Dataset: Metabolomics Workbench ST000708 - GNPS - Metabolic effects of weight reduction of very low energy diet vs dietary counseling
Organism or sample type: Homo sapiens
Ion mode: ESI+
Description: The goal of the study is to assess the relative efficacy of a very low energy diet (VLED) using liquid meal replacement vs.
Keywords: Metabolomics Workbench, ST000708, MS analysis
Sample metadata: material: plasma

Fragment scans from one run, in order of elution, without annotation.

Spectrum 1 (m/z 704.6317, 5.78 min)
strong (>30%): 184.073 185.075
medium (5-30%): 124.999 686.566
weak (<5%): 702.331

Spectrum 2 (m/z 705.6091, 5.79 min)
strong (>30%): 184.073 185.076
medium (5-30%): 186.077 687.570

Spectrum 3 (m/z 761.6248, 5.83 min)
strong (>30%): 703.574
medium (5-30%): 184.072 761.620

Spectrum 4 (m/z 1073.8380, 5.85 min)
strong (>30%): 722.541 725.550 805.557 1013.523
medium (5-30%): 184.082 621.510 804.563 828.555 969.568

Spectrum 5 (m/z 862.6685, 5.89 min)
strong (>30%): 520.508 844.613
medium (5-30%): 264.268 502.498 538.519 682.557
weak (<5%): 282.278 677.543

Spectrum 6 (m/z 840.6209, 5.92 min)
strong (>30%): 782.567 840.612
medium (5-30%): 184.073 655.554

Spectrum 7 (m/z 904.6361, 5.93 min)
strong (>30%): 627.532
medium (5-30%): 341.304 887.561

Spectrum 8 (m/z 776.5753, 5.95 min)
strong (>30%): 776.574
medium (5-30%): 184.072 617.182
weak (<5%): 124.999 591.533 604.536 616.177 716.262 716.327 718.541 758.567 774.082

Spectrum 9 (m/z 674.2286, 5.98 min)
strong (>30%): 614.179 616.175
medium (5-30%): 674.230
weak (<5%): 557.154

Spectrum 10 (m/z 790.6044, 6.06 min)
strong (>30%): 605.541 649.518
medium (5-30%): 184.074 369.352 603.535 604.537 732.550

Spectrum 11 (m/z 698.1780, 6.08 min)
strong (>30%): 638.157 698.177
medium (5-30%): 521.140 594.166 656.167

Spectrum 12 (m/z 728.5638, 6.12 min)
strong (>30%): 717.590 728.559
medium (5-30%): 184.072 556.500 587.504 680.496
weak (<5%): 125.003 294.306 516.501 534.527 557.506 669.503 699.037 717.631
